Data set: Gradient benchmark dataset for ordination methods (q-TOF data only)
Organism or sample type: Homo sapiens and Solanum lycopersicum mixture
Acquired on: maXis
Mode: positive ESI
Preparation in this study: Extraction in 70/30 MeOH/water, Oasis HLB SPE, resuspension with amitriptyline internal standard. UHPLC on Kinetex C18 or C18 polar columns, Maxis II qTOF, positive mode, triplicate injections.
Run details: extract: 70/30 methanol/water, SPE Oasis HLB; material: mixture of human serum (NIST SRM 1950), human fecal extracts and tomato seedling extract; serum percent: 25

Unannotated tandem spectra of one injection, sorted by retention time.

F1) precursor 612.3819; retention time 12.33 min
182.049/1.00, 250.112/0.34, 544.331/0.31, 196.065/0.27, 556.331/0.23, 194.048/0.15, 557.337/0.10, 545.336/0.08, 251.113/0.06, 183.054/0.06

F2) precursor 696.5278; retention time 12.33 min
262.251/1.00, 263.253/0.17, 522.523/0.12, 109.101/0.10, 280.266/0.09, 250.255/0.09, 553.549/0.08, 233.227/0.08, 552.531/0.07, 552.470/0.07

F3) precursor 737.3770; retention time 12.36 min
342.279/1.00, 705.369/0.31, 286.025/0.28, 343.281/0.22, 706.370/0.17, 318.056/0.12, 707.370/0.11, 346.084/0.08, 320.048/0.06, 288.025/0.06

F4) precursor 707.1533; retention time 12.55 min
595.466/1.00, 134.981/0.69, 596.472/0.58, 495.272/0.53, 184.074/0.44, 551.327/0.43, 299.066/0.35, 573.484/0.35, 597.477/0.34, 301.060/0.32

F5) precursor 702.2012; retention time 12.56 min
184.073/1.00, 355.070/0.85, 359.027/0.56, 299.061/0.54, 223.062/0.50, 285.011/0.50, 225.042/0.31, 356.072/0.25, 429.091/0.24, 371.100/0.23

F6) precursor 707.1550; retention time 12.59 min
357.067/1.00, 356.069/0.64, 223.065/0.56, 355.069/0.53, 299.060/0.53, 361.026/0.50, 285.008/0.40, 300.061/0.39, 301.057/0.37, 359.028/0.37

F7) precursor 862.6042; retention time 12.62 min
264.268/1.00, 520.507/0.37, 265.270/0.18, 521.513/0.14, 282.278/0.14, 502.499/0.09, 252.269/0.08, 844.616/0.08, 283.281/0.06, 341.307/0.05

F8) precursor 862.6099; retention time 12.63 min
264.268/1.00, 520.509/0.42, 265.271/0.19, 282.278/0.19, 521.511/0.15, 252.267/0.11, 502.496/0.08, 844.616/0.05

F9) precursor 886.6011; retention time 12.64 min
494.327/1.00, 884.604/0.33, 495.328/0.23, 357.275/0.12, 341.284/0.12, 323.273/0.06

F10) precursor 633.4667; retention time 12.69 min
633.469/1.00, 123.044/0.08, 631.498/0.07, 507.323/0.07, 95.089/0.06, 285.220/0.05, 143.084/0.05, 205.123/0.05, 419.165/0.05

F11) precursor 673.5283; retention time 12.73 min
355.262/1.00, 309.255/0.54, 337.252/0.35, 356.265/0.24, 245.153/0.15, 227.139/0.09, 338.255/0.09, 145.102/0.08, 215.177/0.07, 357.274/0.07

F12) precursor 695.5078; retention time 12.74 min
401.265/1.00, 552.528/0.73, 522.534/0.68, 395.254/0.63, 301.250/0.57, 319.219/0.57, 402.261/0.53, 396.259/0.52, 119.082/0.42, 191.142/0.42

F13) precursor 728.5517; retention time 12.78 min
276.268/1.00, 685.438/0.39, 259.244/0.21, 530.496/0.21, 277.267/0.20, 184.076/0.19, 272.263/0.18, 368.315/0.14, 294.283/0.12, 531.495/0.12

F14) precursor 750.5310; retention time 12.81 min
747.525/1.00, 137.095/0.98, 253.102/0.81, 467.838/0.81, 748.594/0.80, 333.196/0.71, 117.068/0.69, 321.273/0.69, 140.063/0.66, 341.269/0.65

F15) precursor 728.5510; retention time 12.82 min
276.268/1.00, 277.268/0.18, 272.257/0.17, 685.442/0.17, 530.492/0.12, 259.245/0.10, 368.306/0.09, 548.507/0.08, 294.276/0.08, 184.074/0.08

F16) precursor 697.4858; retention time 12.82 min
262.252/1.00, 401.263/0.62, 263.259/0.21, 695.522/0.19, 402.273/0.16, 280.263/0.11, 319.221/0.10, 518.493/0.09, 250.252/0.08, 281.266/0.06

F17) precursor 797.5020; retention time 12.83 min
184.070/1.00, 519.288/0.91, 433.234/0.47, 520.301/0.35, 95.088/0.26, 197.077/0.24, 335.263/0.22, 630.476/0.22, 794.559/0.21, 795.551/0.20

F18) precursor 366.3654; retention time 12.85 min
284.294/1.00, 285.296/0.22, 193.084/0.10, 116.108/0.07, 109.103/0.06, 286.292/0.06, 284.237/0.06, 88.079/0.05

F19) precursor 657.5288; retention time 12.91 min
357.277/1.00, 358.281/0.22, 261.183/0.21, 265.250/0.14, 201.163/0.13, 195.134/0.09, 215.179/0.08, 109.101/0.07, 147.116/0.07, 149.132/0.06

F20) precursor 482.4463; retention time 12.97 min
208.205/1.00, 209.209/0.36, 226.213/0.26, 196.204/0.26, 236.236/0.25, 264.264/0.10, 283.260/0.10, 224.239/0.09, 265.273/0.08, 256.267/0.08

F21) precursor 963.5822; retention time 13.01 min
683.358/1.00, 684.376/0.43, 801.552/0.41, 178.094/0.32

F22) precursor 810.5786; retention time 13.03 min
184.072/1.00, 492.312/0.93, 339.267/0.41, 493.312/0.37, 236.092/0.16, 201.165/0.11, 215.177/0.10, 340.277/0.07, 810.590/0.07, 494.324/0.07

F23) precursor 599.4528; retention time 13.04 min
319.222/1.00, 123.036/0.43, 95.086/0.38, 267.122/0.38, 193.086/0.38, 320.226/0.36, 312.301/0.36, 597.451/0.34, 119.087/0.32, 558.015/0.31

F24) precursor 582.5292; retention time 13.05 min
264.267/1.00, 265.268/0.22, 252.271/0.16, 282.275/0.13, 558.018/0.12, 121.103/0.05, 135.114/0.05, 283.278/0.04

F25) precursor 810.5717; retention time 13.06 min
184.072/1.00, 492.309/0.48, 339.269/0.15, 493.315/0.14, 494.316/0.06, 185.073/0.05, 201.158/0.05, 95.081/0.04, 154.049/0.04, 211.146/0.04

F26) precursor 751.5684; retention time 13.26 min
357.278/1.00, 345.164/0.39, 358.282/0.30, 647.422/0.13, 339.266/0.13, 264.133/0.11, 221.154/0.10, 195.063/0.08, 347.186/0.07, 295.245/0.07

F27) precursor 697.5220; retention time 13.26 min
401.265/1.00, 414.298/0.76, 201.163/0.48, 415.301/0.35, 323.250/0.35, 417.260/0.23, 158.081/0.23, 695.491/0.18, 339.274/0.16, 241.187/0.16

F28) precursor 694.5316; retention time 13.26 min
414.298/1.00, 339.269/0.63, 357.278/0.49, 215.174/0.21, 201.160/0.21, 323.255/0.20, 415.299/0.19, 217.157/0.19, 213.160/0.18, 231.169/0.17

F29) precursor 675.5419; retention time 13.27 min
357.278/1.00, 358.282/0.23, 339.267/0.13, 247.169/0.09, 261.182/0.09, 265.252/0.09, 275.199/0.08, 283.263/0.08, 215.179/0.08, 311.271/0.07

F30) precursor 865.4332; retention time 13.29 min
697.536/1.00, 698.538/0.46, 699.540/0.19, 323.253/0.06

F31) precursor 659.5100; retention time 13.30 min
359.255/1.00, 659.520/0.76, 357.275/0.33, 360.259/0.25, 495.260/0.22, 551.324/0.17, 323.252/0.11, 175.143/0.09, 215.178/0.09, 439.200/0.09

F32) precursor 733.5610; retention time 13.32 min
357.276/1.00, 359.291/0.47, 358.283/0.31, 135.117/0.14, 221.157/0.14, 249.183/0.13, 209.154/0.13, 161.134/0.12, 181.122/0.12, 337.250/0.10

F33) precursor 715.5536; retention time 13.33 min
357.278/1.00, 359.294/0.91, 195.138/0.35, 358.285/0.31, 135.115/0.24, 163.147/0.21, 177.165/0.20, 263.204/0.18, 416.317/0.15, 147.116/0.15

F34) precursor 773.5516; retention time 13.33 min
415.282/1.00, 184.073/0.99, 181.081/0.75, 357.276/0.71, 416.283/0.71, 100.078/0.59, 601.482/0.54, 137.061/0.52, 109.101/0.49, 117.087/0.49

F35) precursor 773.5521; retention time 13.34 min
415.278/1.00, 184.072/0.95, 357.282/0.36, 313.271/0.26, 359.285/0.24, 339.141/0.22, 209.075/0.20, 281.123/0.20, 771.536/0.19, 137.059/0.18

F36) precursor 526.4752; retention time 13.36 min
236.236/1.00, 224.235/0.28, 254.249/0.14, 237.239/0.09, 225.242/0.05

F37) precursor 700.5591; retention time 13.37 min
264.269/1.00, 265.272/0.22, 252.268/0.12, 282.280/0.10, 520.510/0.10, 184.074/0.10, 401.262/0.09, 697.542/0.06, 283.288/0.05, 502.498/0.04

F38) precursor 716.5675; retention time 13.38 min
416.314/1.00, 341.283/0.61, 323.271/0.46, 417.318/0.37, 135.115/0.14, 149.130/0.12, 324.272/0.11, 342.281/0.11, 158.079/0.11, 213.162/0.10

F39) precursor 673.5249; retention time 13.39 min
357.281/1.00, 299.257/0.67, 339.268/0.26, 263.236/0.20, 358.279/0.19, 300.263/0.18, 215.173/0.16, 247.173/0.15, 141.124/0.14, 149.130/0.14

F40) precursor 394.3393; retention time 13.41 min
134.095/1.00, 322.250/0.77, 335.173/0.40, 193.056/0.39, 323.262/0.37, 150.026/0.34, 143.016/0.27, 379.323/0.27

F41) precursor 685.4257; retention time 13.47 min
685.433/1.00, 573.485/0.29, 574.495/0.16, 575.503/0.14, 169.027/0.10, 137.132/0.09, 263.245/0.06, 355.254/0.05, 163.145/0.05, 576.509/0.05

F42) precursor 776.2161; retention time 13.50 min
355.070/1.00, 299.062/0.46, 285.010/0.39, 359.028/0.38, 223.065/0.36, 371.102/0.35, 356.070/0.28, 429.092/0.20, 225.040/0.16, 357.070/0.16

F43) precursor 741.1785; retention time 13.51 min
299.060/1.00, 359.027/0.55, 167.053/0.31, 225.042/0.29, 300.061/0.26, 281.054/0.20, 239.096/0.19, 360.029/0.17, 221.087/0.16, 415.040/0.15

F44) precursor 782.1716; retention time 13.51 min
184.073/1.00, 361.027/0.69, 357.068/0.64, 301.059/0.60, 358.064/0.55, 355.067/0.48, 299.064/0.40, 356.064/0.40, 223.064/0.37, 360.029/0.33

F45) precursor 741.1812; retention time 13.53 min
299.061/1.00, 359.028/0.48, 167.054/0.35, 239.094/0.30, 300.061/0.25, 225.042/0.21, 281.050/0.20, 415.036/0.18, 149.044/0.15, 355.068/0.14

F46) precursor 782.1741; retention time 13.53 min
357.069/1.00, 355.066/0.69, 184.071/0.65, 301.058/0.57, 356.068/0.55, 358.066/0.53, 299.059/0.39, 285.010/0.35, 223.063/0.34, 300.064/0.34

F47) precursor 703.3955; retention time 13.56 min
671.380/1.00, 672.384/0.37, 645.366/0.15, 483.228/0.14, 575.507/0.12, 184.072/0.11, 689.397/0.10, 673.386/0.10, 631.311/0.09, 700.527/0.09

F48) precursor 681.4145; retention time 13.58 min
513.242/1.00, 537.279/0.76, 569.300/0.71, 481.214/0.48, 625.367/0.37, 593.338/0.28, 570.309/0.26, 647.422/0.24, 538.284/0.23, 591.356/0.22

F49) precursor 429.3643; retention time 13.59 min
165.090/1.00, 177.091/0.24, 191.106/0.19, 149.096/0.17, 205.121/0.17, 219.137/0.16, 166.094/0.12, 163.110/0.11, 95.083/0.07, 173.133/0.07

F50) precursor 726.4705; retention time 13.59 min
685.429/1.00, 686.436/0.49, 647.421/0.18, 569.297/0.17, 625.358/0.17, 496.267/0.15, 681.422/0.15, 495.268/0.14, 687.435/0.12, 607.392/0.12

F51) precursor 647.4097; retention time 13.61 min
647.419/1.00, 591.353/0.22, 423.171/0.17, 479.221/0.11, 535.303/0.11, 645.490/0.08, 645.455/0.07, 251.126/0.06, 479.268/0.06, 536.299/0.06

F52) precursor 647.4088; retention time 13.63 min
479.231/1.00, 535.298/0.84, 423.172/0.83, 591.361/0.67, 480.239/0.47, 536.293/0.30, 592.364/0.29, 367.112/0.18, 537.299/0.17, 424.159/0.16

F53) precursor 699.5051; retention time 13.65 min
417.258/1.00, 418.264/0.31, 401.267/0.20, 697.499/0.17, 597.487/0.08, 315.223/0.08, 317.252/0.07, 671.390/0.07, 109.098/0.07, 253.135/0.07

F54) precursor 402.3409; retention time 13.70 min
137.058/1.00, 177.089/0.68, 138.065/0.38, 136.050/0.30, 150.066/0.18, 163.075/0.09, 109.065/0.06, 121.064/0.05, 191.109/0.05, 149.093/0.05

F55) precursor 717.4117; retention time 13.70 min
669.404/1.00, 702.399/0.87, 670.410/0.57, 703.400/0.45, 687.411/0.17, 497.281/0.16, 402.288/0.15, 671.414/0.15, 704.408/0.13, 498.273/0.10

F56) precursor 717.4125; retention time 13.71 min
669.403/1.00, 702.400/0.93, 703.406/0.48, 670.409/0.46, 497.281/0.22, 687.411/0.15, 402.289/0.14, 671.417/0.14, 704.395/0.10, 688.415/0.09

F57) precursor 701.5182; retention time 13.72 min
401.268/1.00, 402.272/0.28, 641.510/0.24, 323.253/0.13, 575.509/0.13, 699.509/0.12, 341.241/0.09, 183.041/0.09, 417.261/0.08, 403.279/0.08

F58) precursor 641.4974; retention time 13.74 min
237.220/1.00, 266.246/0.39, 145.060/0.38, 294.242/0.38, 381.273/0.19, 399.284/0.18, 238.225/0.17, 106.048/0.14, 312.255/0.13, 295.247/0.10

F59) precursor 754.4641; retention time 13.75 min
583.315/1.00, 639.382/0.65, 695.445/0.47, 527.255/0.44, 640.384/0.40, 584.319/0.33, 591.356/0.27, 696.436/0.25, 535.290/0.24, 647.416/0.18

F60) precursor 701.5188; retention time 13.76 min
401.266/1.00, 402.269/0.24, 323.258/0.05

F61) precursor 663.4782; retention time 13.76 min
495.265/1.00, 421.266/0.53, 551.327/0.42, 576.459/0.38, 439.205/0.36, 607.388/0.27, 496.271/0.25, 383.142/0.16, 645.491/0.14, 552.335/0.14

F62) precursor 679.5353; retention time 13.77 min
301.252/1.00, 319.262/0.27, 113.058/0.23, 302.255/0.21, 219.209/0.15, 245.226/0.14, 205.158/0.13, 283.244/0.12, 135.115/0.08, 171.115/0.08

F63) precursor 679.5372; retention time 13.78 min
301.251/1.00, 113.058/0.39, 319.263/0.30, 302.256/0.26, 219.210/0.18, 245.227/0.14, 205.158/0.12, 135.114/0.12, 283.241/0.11, 95.048/0.10

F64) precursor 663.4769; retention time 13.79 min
495.264/1.00, 551.327/0.56, 439.201/0.30, 496.269/0.25, 607.388/0.19, 552.331/0.16, 421.268/0.14, 576.460/0.14, 440.204/0.11, 383.140/0.10

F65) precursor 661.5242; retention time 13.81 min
495.264/1.00, 551.329/0.52, 439.203/0.37, 496.271/0.34, 607.392/0.27, 552.329/0.18, 383.141/0.14, 608.387/0.10, 440.202/0.10, 301.254/0.09

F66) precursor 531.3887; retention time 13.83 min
165.089/1.00, 430.377/0.51, 265.109/0.49, 164.083/0.46, 431.382/0.29, 166.094/0.25, 149.095/0.20, 205.125/0.14, 531.388/0.10, 121.061/0.07

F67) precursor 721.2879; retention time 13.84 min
553.386/1.00, 551.326/0.51, 554.391/0.44, 495.265/0.39, 607.389/0.30, 703.404/0.22, 663.456/0.22, 670.406/0.19, 552.336/0.15, 496.268/0.13

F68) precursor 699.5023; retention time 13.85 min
401.266/1.00, 321.239/0.44, 402.271/0.18, 322.241/0.10, 697.502/0.06

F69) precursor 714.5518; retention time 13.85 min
414.299/1.00, 339.266/0.33, 669.402/0.26, 321.256/0.25, 702.395/0.23, 215.180/0.18, 415.302/0.18, 158.077/0.13, 135.117/0.12, 340.274/0.12

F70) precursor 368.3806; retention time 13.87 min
312.327/1.00, 130.157/0.54, 256.265/0.42, 284.296/0.19, 313.327/0.16, 312.276/0.12, 120.084/0.10, 144.136/0.10, 257.272/0.09, 366.377/0.09

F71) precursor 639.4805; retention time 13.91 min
639.489/1.00, 321.239/0.40, 365.261/0.19, 323.257/0.14, 121.102/0.10, 637.510/0.07, 109.089/0.07, 237.221/0.06, 266.245/0.06, 359.253/0.05

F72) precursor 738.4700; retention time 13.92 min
567.322/1.00, 511.262/0.78, 623.388/0.72, 624.389/0.50, 680.448/0.48, 495.269/0.47, 568.329/0.40, 679.449/0.38, 512.263/0.29, 551.323/0.21

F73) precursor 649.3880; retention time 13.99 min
387.172/1.00, 537.277/0.80, 593.338/0.51, 647.427/0.40, 363.172/0.40, 538.282/0.28, 481.213/0.24, 331.111/0.22, 425.147/0.20, 594.351/0.19

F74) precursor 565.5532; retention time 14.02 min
282.279/1.00, 310.310/0.85, 283.284/0.29, 311.308/0.25, 299.308/0.24, 309.329/0.17, 281.297/0.15, 328.344/0.14, 327.331/0.13, 123.081/0.07

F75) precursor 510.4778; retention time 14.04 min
208.206/1.00, 236.236/0.35, 264.267/0.28, 209.208/0.17, 226.216/0.11, 196.205/0.11, 256.262/0.09, 237.231/0.05, 283.258/0.05, 254.247/0.04

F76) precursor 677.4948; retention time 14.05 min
549.304/1.00, 435.287/0.90, 493.250/0.89, 605.387/0.80, 511.258/0.77, 439.200/0.47, 590.476/0.44, 128.030/0.38, 661.419/0.35, 495.271/0.33

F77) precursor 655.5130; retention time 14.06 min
145.061/1.00, 280.263/0.80, 251.237/0.76, 308.260/0.38, 233.230/0.37, 395.291/0.28, 326.267/0.26, 413.299/0.24, 151.147/0.19, 106.049/0.16

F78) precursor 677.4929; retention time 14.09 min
435.280/1.00, 590.479/0.96, 348.250/0.30, 659.481/0.30, 591.479/0.29, 549.313/0.28, 436.289/0.22, 550.306/0.17, 605.377/0.16, 661.441/0.13

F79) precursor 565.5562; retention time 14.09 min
310.310/1.00, 282.279/0.87, 283.282/0.27, 311.314/0.20, 299.306/0.19, 327.337/0.19, 281.294/0.14, 309.326/0.13, 300.308/0.07

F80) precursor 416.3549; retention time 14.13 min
151.075/1.00, 191.105/0.32, 152.080/0.17, 177.085/0.10, 150.064/0.09, 119.081/0.07, 192.110/0.06, 163.117/0.06, 97.065/0.05, 123.076/0.05

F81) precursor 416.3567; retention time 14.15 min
151.074/1.00, 191.106/0.27, 150.066/0.20, 152.080/0.11, 177.091/0.06, 123.079/0.05

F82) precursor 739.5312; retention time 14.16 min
461.286/1.00, 462.292/0.41, 637.512/0.27, 647.428/0.25, 648.426/0.18, 511.257/0.12, 389.250/0.10, 463.299/0.09, 369.162/0.09, 187.035/0.09

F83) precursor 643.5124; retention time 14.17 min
323.247/1.00, 641.502/0.93, 343.258/0.56, 175.110/0.55, 127.038/0.54, 591.346/0.54

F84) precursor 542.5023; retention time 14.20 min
270.278/1.00, 252.269/0.79, 524.504/0.62, 525.504/0.27, 271.281/0.23, 256.262/0.22, 272.261/0.20, 253.270/0.20, 240.271/0.19, 311.294/0.13

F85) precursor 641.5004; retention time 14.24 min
321.237/1.00, 365.263/0.72, 323.255/0.38, 343.255/0.35, 203.184/0.30, 97.099/0.24, 209.074/0.24, 322.240/0.22, 555.505/0.22

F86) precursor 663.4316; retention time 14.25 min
495.265/1.00, 551.330/0.55, 496.271/0.39, 439.199/0.31, 607.383/0.17, 383.143/0.12, 440.201/0.12, 552.334/0.10, 608.389/0.09, 497.272/0.06

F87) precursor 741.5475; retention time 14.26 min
739.545/1.00, 573.483/0.35, 461.297/0.28, 511.257/0.26, 639.535/0.25, 569.321/0.23, 363.158/0.22, 111.075/0.21, 267.123/0.21, 495.280/0.20

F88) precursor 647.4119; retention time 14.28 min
535.294/1.00, 647.418/0.79, 591.360/0.66, 479.234/0.42, 536.298/0.34, 592.363/0.34, 423.174/0.16, 480.236/0.10, 644.538/0.09, 481.208/0.07

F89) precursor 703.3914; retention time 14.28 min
671.380/1.00, 672.384/0.64, 701.434/0.43, 483.231/0.22, 575.491/0.16, 645.361/0.16, 121.097/0.15, 484.224/0.11, 673.375/0.10, 685.403/0.10

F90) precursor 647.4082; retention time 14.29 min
535.296/1.00, 591.357/0.84, 479.233/0.46, 536.298/0.41, 592.365/0.33, 423.173/0.14, 480.236/0.14, 593.365/0.09, 537.301/0.06, 479.182/0.05

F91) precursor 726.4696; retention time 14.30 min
647.420/1.00, 648.427/0.47, 591.362/0.43, 685.435/0.41, 535.300/0.32, 686.440/0.29, 552.327/0.16, 148.995/0.11, 495.264/0.11, 592.368/0.11

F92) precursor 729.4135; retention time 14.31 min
647.420/1.00, 648.425/0.67, 685.437/0.40, 591.350/0.39, 686.436/0.33, 683.416/0.30, 649.425/0.25, 592.369/0.20, 536.293/0.18, 535.306/0.14

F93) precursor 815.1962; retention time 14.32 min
355.070/1.00, 239.095/0.84, 299.059/0.69, 356.066/0.40, 167.056/0.31, 285.007/0.29, 225.046/0.27, 359.027/0.25, 281.049/0.24, 149.042/0.18

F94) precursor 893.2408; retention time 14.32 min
355.070/1.00, 356.067/0.36, 299.059/0.35, 359.030/0.31, 429.089/0.25, 223.064/0.24, 239.094/0.23, 167.056/0.17, 371.100/0.15, 360.029/0.15

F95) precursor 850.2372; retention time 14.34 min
355.069/1.00, 299.061/0.54, 359.026/0.34, 371.101/0.32, 223.062/0.32, 429.089/0.24, 285.009/0.21, 225.044/0.19, 357.071/0.17, 356.073/0.16

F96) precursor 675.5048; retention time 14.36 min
377.267/1.00, 378.274/0.20, 672.520/0.17, 321.239/0.17, 673.528/0.08, 295.257/0.05, 278.256/0.04, 401.265/0.04, 125.020/0.04, 321.200/0.04

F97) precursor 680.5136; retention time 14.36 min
377.269/1.00, 401.268/0.76, 677.539/0.34, 678.539/0.30, 378.265/0.25, 321.280/0.25, 303.265/0.25, 403.285/0.23, 402.268/0.20, 495.267/0.17

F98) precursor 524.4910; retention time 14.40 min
264.268/1.00, 265.272/0.21, 252.269/0.13, 282.275/0.10, 506.487/0.07, 264.223/0.06, 193.086/0.04, 342.055/0.04, 205.134/0.04, 227.045/0.04

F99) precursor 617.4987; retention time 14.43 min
617.507/1.00, 540.007/0.49, 558.014/0.17, 455.991/0.16, 477.992/0.16, 475.990/0.14, 415.970/0.14, 393.970/0.13, 413.979/0.10, 137.095/0.09

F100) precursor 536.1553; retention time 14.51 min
299.060/1.00, 167.053/0.40, 282.275/0.33, 344.978/0.26, 300.062/0.24, 281.052/0.23, 149.047/0.14, 283.032/0.11, 415.038/0.10, 417.035/0.10

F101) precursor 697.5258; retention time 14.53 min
335.256/1.00, 575.493/0.73, 309.131/0.69, 695.519/0.62, 104.993/0.61, 535.300/0.59, 125.132/0.54, 79.054/0.50, 591.358/0.50, 209.078/0.48

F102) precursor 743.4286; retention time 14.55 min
702.406/1.00, 741.459/0.78, 165.090/0.61, 233.175/0.36, 153.053/0.33, 255.176/0.30, 703.405/0.30, 137.056/0.30, 741.557/0.28, 215.186/0.27

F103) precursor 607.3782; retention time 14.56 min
495.262/1.00, 439.206/0.81, 496.271/0.29, 551.327/0.29, 383.135/0.25, 440.207/0.24, 327.073/0.10, 605.458/0.09, 605.498/0.09, 384.155/0.08

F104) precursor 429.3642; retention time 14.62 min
165.090/1.00, 164.083/0.19, 191.107/0.17, 177.090/0.16, 219.137/0.13, 149.094/0.13, 166.094/0.12, 205.119/0.11, 163.111/0.11, 429.370/0.07

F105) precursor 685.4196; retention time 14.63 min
93.070/1.00, 575.494/0.93, 573.481/0.91, 309.164/0.75, 682.577/0.73, 151.075/0.69, 683.513/0.60, 195.099/0.58, 237.146/0.56, 263.222/0.56

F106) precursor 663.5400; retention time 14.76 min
495.266/1.00, 551.331/0.45, 439.200/0.25, 496.269/0.21, 552.332/0.21, 303.267/0.20, 607.395/0.17, 383.140/0.16, 440.205/0.16, 285.254/0.09

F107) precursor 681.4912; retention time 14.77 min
401.265/1.00, 321.240/0.28, 402.268/0.25, 621.490/0.13, 495.263/0.10, 679.529/0.09, 323.257/0.08, 81.027/0.07, 304.283/0.07, 385.263/0.07

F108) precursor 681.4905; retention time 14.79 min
401.265/1.00, 402.268/0.25, 125.020/0.06, 403.275/0.05

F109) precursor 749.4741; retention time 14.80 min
681.505/1.00, 401.264/0.63, 682.510/0.34, 402.268/0.29, 709.374/0.10, 683.515/0.08, 95.077/0.06, 710.367/0.06, 539.272/0.06, 403.277/0.06

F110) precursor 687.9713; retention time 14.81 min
685.435/1.00, 686.442/0.54, 301.253/0.41, 333.168/0.24, 435.201/0.18, 319.266/0.16, 373.184/0.13, 685.550/0.12, 407.245/0.11, 209.048/0.09

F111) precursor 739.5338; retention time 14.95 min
377.264/1.00, 737.530/0.58, 378.266/0.42, 613.321/0.42, 680.552/0.40, 353.201/0.37

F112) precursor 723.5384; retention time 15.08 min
685.438/1.00, 445.288/0.60, 148.999/0.33, 721.537/0.22, 495.263/0.16, 361.265/0.15, 446.294/0.14, 686.439/0.13, 551.325/0.13, 467.245/0.13

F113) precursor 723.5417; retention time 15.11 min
445.291/1.00, 685.430/0.54, 361.269/0.32, 446.297/0.24, 148.996/0.18, 686.436/0.10, 663.520/0.07, 495.264/0.05, 597.486/0.05, 551.327/0.04

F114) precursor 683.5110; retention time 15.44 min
401.261/1.00, 403.276/0.42, 402.273/0.28, 623.486/0.27, 495.259/0.19, 624.497/0.17, 381.143/0.15, 607.381/0.14, 289.082/0.13, 196.125/0.12

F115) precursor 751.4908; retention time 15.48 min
683.521/1.00, 401.265/0.56, 684.527/0.26, 402.275/0.16, 403.280/0.13, 685.534/0.07, 403.248/0.05, 709.376/0.05, 495.256/0.04, 581.485/0.04

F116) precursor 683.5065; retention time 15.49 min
401.266/1.00, 402.271/0.23, 403.276/0.17, 404.289/0.07, 125.018/0.04

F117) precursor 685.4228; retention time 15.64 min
401.268/1.00, 683.522/0.71, 683.438/0.24, 259.129/0.24

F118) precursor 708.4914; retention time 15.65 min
495.265/1.00, 551.324/0.96, 607.387/0.77, 552.333/0.42, 663.448/0.37, 496.267/0.32, 608.388/0.32, 664.459/0.29, 439.206/0.24, 609.406/0.08
